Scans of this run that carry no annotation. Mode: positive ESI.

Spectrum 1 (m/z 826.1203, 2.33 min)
188.0718=58, 189.0769=11, 205.0994=25, 469.1065=8, 597.4271=5, 622.0335=100, 623.0432=13

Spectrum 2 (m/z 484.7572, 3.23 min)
84.0805=8, 102.0492=5, 129.1024=10, 141.1020=15, 155.1203=17, 169.0970=6, 183.1130=14, 184.1159=5, 187.1097=100, 188.1122=9, 200.0999=5, 200.1395=91, 201.1421=15, 211.1091=4, 215.1423=6, 228.1331=19, 240.1351=10, 258.1449=10, 297.1911=6, 298.1386=5, 355.1984=20, 356.1969=6, 357.1816=11, 369.1892=4, 383.1928=4, 426.2357=5, 454.2373=5, 468.2263=4

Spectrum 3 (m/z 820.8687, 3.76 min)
118.0889=7, 175.1096=26, 215.1372=12, 216.1413=7, 217.0822=11, 232.1298=19, 271.1425=7, 289.1514=87, 290.1544=17, 301.1129=7, 318.1318=9, 388.1465=8, 418.1930=36, 419.1935=9, 420.1916=5, 447.1823=12, 459.2306=7, 487.2158=8, 505.2213=100, 506.2340=18, 507.2319=7, 562.2024=7, 618.3146=25, 619.3162=7, 622.0275=6, 733.8218=5, 765.3633=8, 820.8766=46

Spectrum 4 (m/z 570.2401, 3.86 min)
85.0415=4, 86.0903=3, 126.0212=4, 143.0793=4, 148.0052=6, 159.0895=4, 171.1064=4, 188.0908=4, 198.0885=3, 217.0849=5, 293.2206=4, 385.2934=3, 393.2437=3, 407.2127=3, 411.2439=4, 421.2052=4, 429.2588=4, 447.2737=3, 487.2530=3, 518.2518=5, 534.1954=4, 536.2687=4, 552.1295=4, 552.2373=14, 553.2438=5, 554.2382=7, 568.2047=5, 570.2375=100

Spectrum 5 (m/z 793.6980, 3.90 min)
86.0971=13, 99.0019=6, 129.1046=10, 145.0610=6, 156.0299=10, 173.0558=15, 186.0585=6, 191.0652=100, 203.0626=24, 242.0726=12, 244.1230=6, 260.0868=26, 273.0782=6, 278.0991=21, 317.0581=6, 317.0972=12, 335.1206=45, 336.1185=12, 359.1684=11, 416.1805=10, 434.1806=15, 548.2305=14, 659.2839=7, 768.3554=9, 787.6938=5, 787.9651=5, 788.0404=7, 793.6929=25

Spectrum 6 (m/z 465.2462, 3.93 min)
110.0691=6, 116.0708=100, 117.0715=5, 171.1135=6, 207.1171=5, 226.0926=4, 231.1133=4, 237.0926=6, 240.1697=6, 254.1231=19, 271.1493=7, 372.1914=5, 383.1682=19, 384.1728=7, 400.1955=9

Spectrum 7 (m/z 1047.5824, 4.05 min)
126.0206=8, 337.2511=4, 460.2549=4, 462.2650=20, 463.2720=7, 478.2646=15, 480.2789=100, 481.2794=33, 482.2865=9, 494.2563=6, 496.2711=22, 498.2899=17, 499.2993=7, 512.2724=6, 514.2797=13, 515.2946=5, 516.2992=13, 517.3027=7, 530.2811=8, 532.2986=10, 538.2863=8

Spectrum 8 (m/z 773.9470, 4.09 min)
462.2661=21, 463.2693=6, 480.2767=100, 481.2799=29, 482.2779=9, 498.2871=24, 499.2911=7, 516.2975=8

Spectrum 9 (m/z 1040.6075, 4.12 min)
126.0219=4, 462.2697=6, 463.2612=7, 480.1923=4, 480.2775=100, 481.2775=24, 482.2891=14, 483.2892=5, 498.2836=33, 499.2819=10, 500.2748=5, 500.3109=4, 516.2999=44, 517.3043=13, 518.3052=5, 533.3293=7, 534.3174=5, 538.2819=19, 539.2883=9, 1031.5933=74, 1032.5929=48, 1033.6028=26, 1034.6068=10, 1035.6017=5

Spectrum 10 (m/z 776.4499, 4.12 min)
126.0217=5, 462.2661=22, 463.2690=7, 480.2766=100, 481.2798=31, 482.2776=9, 498.2869=21, 499.2908=7, 516.2986=7

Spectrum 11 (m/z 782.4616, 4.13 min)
126.0229=5, 450.2686=4, 462.2702=18, 480.2765=100, 481.2838=26, 482.2809=7, 498.2889=25, 499.3041=5, 516.2943=18, 517.3052=7, 518.3035=5, 533.3263=4, 538.2828=16

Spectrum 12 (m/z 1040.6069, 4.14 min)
462.2637=10, 480.2805=100, 481.2797=38, 482.2780=15, 483.2812=9, 498.2872=33, 499.2869=10, 500.2890=10, 516.2963=33, 517.2947=9, 518.3010=7, 532.3051=4, 533.3318=9, 534.3273=5, 535.3241=5, 538.2876=19, 539.2944=4, 1013.5864=5, 1031.5927=55, 1032.5938=45, 1033.5990=19, 1034.6029=7

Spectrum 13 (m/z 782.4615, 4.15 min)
462.2661=22, 480.2771=100, 481.2817=30, 482.2810=10, 498.2885=39, 499.2897=11, 500.2882=4, 516.3006=23, 517.3033=6, 518.3030=5, 533.3204=5, 534.3291=5, 538.2812=10

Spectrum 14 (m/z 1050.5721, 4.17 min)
126.0155=6, 462.2630=12, 480.2102=9, 480.2805=100, 481.2861=34, 482.2796=10, 496.2940=6, 498.2869=45, 499.2863=11, 500.2899=9, 501.3099=5, 514.2881=17, 516.2240=10, 516.2992=46, 517.2966=12, 518.3093=14, 518.3464=7, 533.3245=8, 534.3407=8, 538.2798=17, 539.2766=7, 541.2972=6, 792.9336=8, 1031.5858=51, 1032.6050=23, 1033.5774=23, 1033.6134=21, 1044.6176=6

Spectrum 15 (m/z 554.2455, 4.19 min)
109.0959=6, 126.0218=41, 133.1022=9, 143.0735=8, 183.1142=6, 211.1504=7, 215.1405=10, 217.1564=6, 225.1614=7, 227.1443=7, 241.1602=6, 262.1206=7, 288.1307=9, 319.2458=10, 337.2465=16, 355.1834=7, 355.2598=14, 400.1223=6, 462.2681=13, 463.2733=13, 500.2246=12, 518.2296=13, 519.2311=9, 520.2349=8, 536.2347=42, 537.2513=12, 538.2239=8, 554.2458=100

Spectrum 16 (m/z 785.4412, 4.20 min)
462.2670=14, 463.2659=5, 480.2753=100, 481.2809=39, 482.2799=11, 498.2881=29, 499.2858=8, 516.3004=17, 517.3001=9, 533.3212=5, 538.2770=24, 539.2802=7, 540.2848=4

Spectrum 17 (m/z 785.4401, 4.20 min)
462.2705=26, 463.2686=4, 480.2776=100, 481.2786=41, 482.2748=14, 498.2911=30, 499.2914=10, 500.2839=6, 516.2940=20, 517.2990=8, 533.3209=6, 538.2807=22, 539.2805=6

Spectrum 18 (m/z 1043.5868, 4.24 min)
462.2768=13, 480.2770=100, 481.2785=44, 482.2799=10, 498.2881=31, 499.2891=16, 516.2980=50, 517.3057=10, 518.3033=6, 532.3050=5, 533.3231=13, 538.2786=20, 539.2761=9, 1031.5920=68, 1032.5809=39, 1033.5958=24, 1034.5900=7

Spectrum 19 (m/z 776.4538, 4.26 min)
126.0217=6, 462.2703=22, 463.2715=7, 480.2805=100, 481.2834=33, 482.2825=11, 498.2910=23, 499.2946=7, 516.3022=8

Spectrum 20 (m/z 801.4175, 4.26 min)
126.0225=23, 159.1151=5, 300.1216=6, 307.2451=5, 416.1291=5, 462.2649=13, 463.2810=8, 480.1952=5, 480.2256=8, 480.2823=100, 481.2816=43, 482.3003=14, 498.2943=21, 499.3044=8, 516.3010=5, 538.2706=6, 554.2700=5, 791.9134=5

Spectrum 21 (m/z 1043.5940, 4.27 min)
460.2187=4, 460.2688=5, 462.2678=10, 463.2771=6, 478.2628=6, 480.2747=100, 481.2777=32, 482.2734=12, 496.2750=8, 497.2670=5, 498.2884=23, 499.2803=7, 500.2795=5, 514.2850=8, 516.2978=32, 517.2877=8, 518.3068=6, 532.2915=83, 533.3036=29, 538.2809=21, 539.2868=6, 540.2753=7, 1031.5905=75, 1032.5895=43, 1033.5955=26, 1034.5931=12, 1035.5990=4

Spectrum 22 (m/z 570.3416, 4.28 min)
104.1102=19, 184.0741=100, 185.0819=8, 236.0587=4, 412.2073=5, 516.1785=5, 534.2073=11, 535.1902=6, 552.2072=11

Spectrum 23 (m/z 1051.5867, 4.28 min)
337.2535=6, 462.2702=11, 463.2697=9, 478.2721=11, 479.2634=8, 480.2792=100, 481.2841=23, 482.2819=10, 498.2934=43, 499.2991=7, 501.3058=6, 514.2830=14, 516.3052=59, 517.2975=12, 532.2921=76, 533.2986=57, 534.2942=22, 534.3360=12, 535.2993=10, 538.2802=29, 539.2759=11, 1031.5847=57, 1032.5917=32, 1033.4335=6, 1033.6040=18, 1034.5800=8, 1034.6133=10, 1048.6101=10

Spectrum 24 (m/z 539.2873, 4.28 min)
110.0700=5, 119.0813=4, 126.0238=9, 128.0182=5, 148.0027=100, 150.0047=14, 169.1012=4, 253.1896=4, 395.2565=5, 412.2769=4, 413.2577=11, 462.2625=5, 485.2596=5, 502.2634=16, 503.2593=11, 520.2590=10, 536.2466=5, 537.2401=7

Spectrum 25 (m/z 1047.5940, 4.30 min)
460.2449=11, 462.2693=11, 463.2754=5, 478.2628=65, 479.2681=25, 480.2786=62, 481.2805=10, 496.2758=59, 497.2797=23, 498.1976=4, 498.2901=29, 514.2049=4, 514.2859=100, 515.2895=21, 516.2964=14, 517.2995=6, 518.2769=5, 530.2775=7, 531.3165=7, 532.2966=43, 533.3002=23, 534.3028=7, 536.2703=14, 537.2663=6, 538.2797=6, 1029.5781=9, 1030.6085=5, 1031.6057=11

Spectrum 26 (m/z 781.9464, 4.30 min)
126.0214=12, 230.1546=8, 273.2182=9, 302.1549=7, 450.2688=8, 460.2461=11, 462.2686=19, 463.2781=7, 478.2646=55, 479.2638=29, 480.2800=91, 481.2893=32, 482.2823=16, 496.2729=83, 497.2804=26, 498.2915=47, 499.2981=9, 514.2856=100, 515.2917=25, 516.2861=16, 516.3132=18, 517.3012=10, 531.3108=17, 532.2957=21, 533.3002=14, 536.2684=30, 537.2768=15, 538.2733=12

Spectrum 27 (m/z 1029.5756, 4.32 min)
462.2687=10, 463.2699=4, 478.2628=17, 480.2782=27, 481.2815=7, 496.2740=100, 497.2758=28, 498.2826=16, 499.2848=4, 514.2848=13

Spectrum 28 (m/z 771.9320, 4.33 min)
460.2515=7, 462.2703=14, 463.2681=4, 478.2647=19, 480.2789=26, 481.2820=8, 496.2751=100, 497.2786=30, 498.2827=14, 514.2880=10

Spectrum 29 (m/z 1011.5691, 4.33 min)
126.0229=5, 462.2681=20, 463.2697=10, 464.2632=5, 478.2679=4, 480.2786=35, 481.2851=7, 496.2725=25, 497.2775=10, 498.2885=100, 499.2902=32, 500.2885=10, 514.2844=5

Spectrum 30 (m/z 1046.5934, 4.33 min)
462.2588=12, 478.2740=8, 480.2691=23, 496.2739=100, 497.2777=42, 498.2552=10, 498.2856=25, 499.2672=7, 514.2802=59, 515.3168=6, 516.3036=17, 517.2973=8, 531.3129=81, 532.3016=50, 533.3051=19, 534.3057=12, 536.2628=28, 537.2667=7, 1009.5393=12, 1010.5410=6, 1011.5546=7, 1027.5609=16, 1028.5632=16, 1029.5975=22, 1030.5687=13, 1031.5983=25, 1032.5906=8, 1046.5933=8

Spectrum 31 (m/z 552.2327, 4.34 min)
126.0205=5, 130.0867=6, 131.0553=6, 133.9745=6, 139.1160=7, 143.0774=5, 148.0083=8, 177.1268=9, 194.1092=5, 201.1205=10, 225.1959=5, 461.2447=5, 478.2895=5, 500.2217=6, 518.2222=8, 534.2210=23, 536.2393=28, 537.2636=12, 538.2462=6, 552.2308=100

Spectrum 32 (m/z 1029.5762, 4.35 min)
126.0254=9, 462.2732=33, 463.2722=11, 478.2663=20, 479.2621=9, 480.2832=65, 481.2882=19, 482.2880=5, 496.2764=100, 497.2814=31, 498.2874=26, 499.2915=8, 514.2867=20, 515.2902=9

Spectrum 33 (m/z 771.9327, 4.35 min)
126.0190=4, 337.2498=8, 353.2523=4, 355.2675=5, 460.2602=6, 462.2695=41, 463.2752=11, 478.2670=26, 479.2621=10, 480.2786=77, 481.2821=23, 482.2921=6, 483.2936=5, 496.2045=4, 496.2689=100, 497.2709=26, 498.2830=28, 499.2743=9, 514.2786=17, 515.2940=6, 516.2971=6

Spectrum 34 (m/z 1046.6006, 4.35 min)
186.0752=5, 460.2451=9, 462.2655=15, 463.2598=6, 478.2549=19, 479.2650=10, 480.2732=39, 481.2869=18, 482.2718=10, 496.1932=5, 496.2689=100, 497.1726=5, 497.2651=19, 498.2807=29, 499.2704=10, 514.2776=42, 515.2665=8, 515.3078=5, 516.2800=8, 520.2740=5, 531.2419=6, 531.2964=19, 532.3102=8, 536.2570=23, 537.2643=5, 539.2681=9, 1011.5595=5, 1029.5665=13

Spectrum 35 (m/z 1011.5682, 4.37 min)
126.0214=5, 460.2574=4, 462.2686=7, 478.2614=17, 479.2696=6, 480.2771=15, 481.2780=6, 496.2736=100, 497.2751=33, 498.2810=17, 499.2874=4

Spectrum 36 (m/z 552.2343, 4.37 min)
126.0236=6, 128.0156=3, 135.0738=2, 148.0038=4, 162.2047=3, 231.1337=2, 305.6696=3, 307.2564=4, 335.2134=2, 371.2582=4, 477.2580=2, 496.2608=2, 500.2294=3, 516.2156=5, 524.2249=3, 526.3839=2, 534.2286=9, 535.1841=3, 535.2311=9, 536.2458=8, 537.2141=4, 543.2123=3, 545.2390=2, 552.2330=100

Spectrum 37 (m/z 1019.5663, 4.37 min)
478.2607=5, 480.2688=8, 496.2741=100, 497.2767=43, 498.2841=13, 884.5460=8, 885.5336=5, 991.5470=4, 992.5329=7

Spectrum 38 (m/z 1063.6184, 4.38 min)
450.2463=4, 462.2692=5, 478.2578=5, 479.2613=12, 480.2791=12, 496.2701=100, 497.1570=6, 497.2783=34, 498.2787=34, 512.2535=6, 514.2871=9, 515.2876=10, 516.1937=6, 516.3268=9, 518.2533=7, 532.3042=6, 534.3019=5, 535.3238=4, 536.2623=4, 991.5301=14, 992.5329=5, 1011.5906=6, 1012.5801=6, 1029.4771=15, 1031.4634=5, 1045.4547=5, 1046.4493=4, 1049.5261=5

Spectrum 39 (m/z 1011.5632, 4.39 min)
126.0225=10, 460.2528=4, 462.2674=15, 478.2608=12, 479.2675=6, 480.2794=28, 481.2786=7, 496.2727=100, 497.2788=27, 498.2883=65, 499.2942=13

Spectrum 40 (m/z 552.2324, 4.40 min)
126.0248=21, 148.0019=55, 161.1263=26, 163.1153=19, 177.1651=19, 180.1060=19, 183.0807=21, 185.1320=50, 300.1297=18, 312.1436=23, 353.2641=24, 354.0477=19, 354.2557=21, 368.2923=20, 397.3081=19, 411.0190=18, 452.1487=19, 460.2760=28, 462.2840=24, 516.2004=44, 518.1902=19, 518.2281=22, 534.1658=26, 534.2289=83, 535.2468=37, 536.2375=100, 537.2229=20, 544.7382=23

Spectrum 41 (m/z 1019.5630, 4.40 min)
462.2664=23, 464.2882=47, 465.2986=16, 478.2748=10, 479.2698=12, 480.2826=46, 481.2848=17, 482.2864=19, 483.2936=9, 496.2771=100, 497.2802=34, 498.2934=86, 499.2957=40, 500.3017=23, 514.2913=32, 515.2964=21, 516.3062=55, 517.3126=25, 518.3022=11, 519.3078=10, 531.3244=8, 997.5646=9, 1012.5844=8, 1013.6005=10, 1015.6039=25, 1016.6103=31, 1017.5977=10, 1017.6436=9

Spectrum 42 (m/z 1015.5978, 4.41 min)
337.2521=7, 462.2694=100, 463.2715=30, 464.2806=23, 465.2842=7, 480.2800=72, 481.2813=19, 482.2860=8, 496.2748=4, 498.2915=59, 499.2930=19, 500.2898=7, 516.3016=28, 517.3055=8

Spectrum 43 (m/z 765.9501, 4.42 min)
337.2524=10, 462.2686=100, 463.2728=29, 464.2791=20, 480.2789=73, 481.2834=23, 482.2871=6, 498.2905=69, 499.2928=22, 500.2935=7, 516.2997=38, 517.3045=11, 518.3068=4

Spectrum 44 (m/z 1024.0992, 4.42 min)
462.2664=23, 463.2698=7, 480.2779=40, 481.2799=13, 482.2860=6, 496.2684=8, 498.2879=80, 499.2915=25, 500.2901=9, 516.2984=100, 517.3008=26, 518.2991=9, 1013.5717=6, 1015.5917=46, 1016.5971=29, 1017.5980=15, 1018.6084=5

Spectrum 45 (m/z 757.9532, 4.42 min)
119.0923=5, 161.1326=5, 201.1715=6, 276.1299=5, 319.2424=5, 337.2626=18, 355.2762=5, 420.2437=6, 462.2735=60, 463.2854=19, 464.2107=6, 464.2907=100, 465.2900=40, 466.2807=21, 480.2735=35, 481.2734=13, 481.3174=8, 482.3022=21, 483.2832=5, 483.3135=5, 484.2877=7, 496.3076=5, 498.2888=48, 499.3006=11, 500.2986=11, 501.3372=6, 516.2872=26, 517.2907=6

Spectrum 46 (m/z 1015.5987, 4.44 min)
337.2551=8, 462.2678=100, 463.2713=45, 464.2692=18, 480.2806=87, 481.2773=30, 482.2824=11, 498.2909=87, 499.2972=20, 500.2883=9, 516.3016=26, 517.3066=13, 1015.5922=5

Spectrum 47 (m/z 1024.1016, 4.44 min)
462.2699=17, 463.2717=12, 464.2789=4, 465.2668=5, 478.2613=5, 480.2865=49, 481.2764=15, 496.2740=5, 498.2888=92, 499.2238=5, 499.2884=25, 500.2915=11, 516.2982=100, 517.2587=7, 517.3007=40, 518.2949=9, 519.3275=6, 1013.5698=7, 1014.5747=4, 1015.6013=42, 1016.6059=22, 1017.6154=12, 1018.5992=6, 1019.6079=5

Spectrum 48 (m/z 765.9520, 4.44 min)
337.2554=20, 462.2669=100, 463.2692=27, 464.2812=18, 465.2864=5, 480.2776=72, 481.2795=31, 482.2776=10, 483.2820=5, 498.2899=89, 499.2911=30, 500.2867=14, 516.2973=27, 517.3054=10, 518.3036=6

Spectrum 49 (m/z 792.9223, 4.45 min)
279.1093=8, 319.2526=8, 337.2552=23, 338.2549=17, 354.1799=6, 462.1955=11, 462.2712=100, 463.2689=29, 464.2679=31, 480.2773=60, 481.2792=21, 481.3203=7, 482.2957=8, 498.2896=64, 499.2949=19, 500.2660=7, 500.3051=12, 516.3047=26, 517.3116=8, 518.2919=6, 533.3245=7, 538.2719=10

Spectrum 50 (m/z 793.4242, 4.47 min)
319.2465=5, 337.2643=6, 462.2667=100, 463.2864=24, 464.2598=5, 480.2859=58, 481.2786=20, 482.2720=8, 498.2880=40, 499.2963=20, 516.3105=19, 517.3033=7, 533.3403=4, 539.2999=5

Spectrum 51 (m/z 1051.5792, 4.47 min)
462.2722=26, 463.2631=6, 480.2760=34, 481.2884=7, 482.2875=6, 498.2892=40, 499.2860=26, 500.2898=8, 516.2568=6, 516.3007=80, 517.3028=16, 533.3257=40, 534.3254=15, 535.3307=5, 538.2702=7, 538.2875=8, 1031.3549=4, 1031.4515=6, 1031.6027=100, 1032.6025=43, 1033.6141=20, 1034.5376=4, 1034.6389=7, 1035.6414=5, 1048.6417=5

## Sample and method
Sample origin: Mus musculus
Instrument: maXis
Preparation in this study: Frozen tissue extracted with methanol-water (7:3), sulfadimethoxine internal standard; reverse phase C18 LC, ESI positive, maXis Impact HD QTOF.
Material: blood
Extract: methanol-water (7:3)
Health: healthy
Method: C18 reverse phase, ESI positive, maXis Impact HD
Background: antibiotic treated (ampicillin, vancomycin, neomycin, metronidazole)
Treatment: vehicle gavage
Study: Antibiotic Mice All Tissue
MassIVE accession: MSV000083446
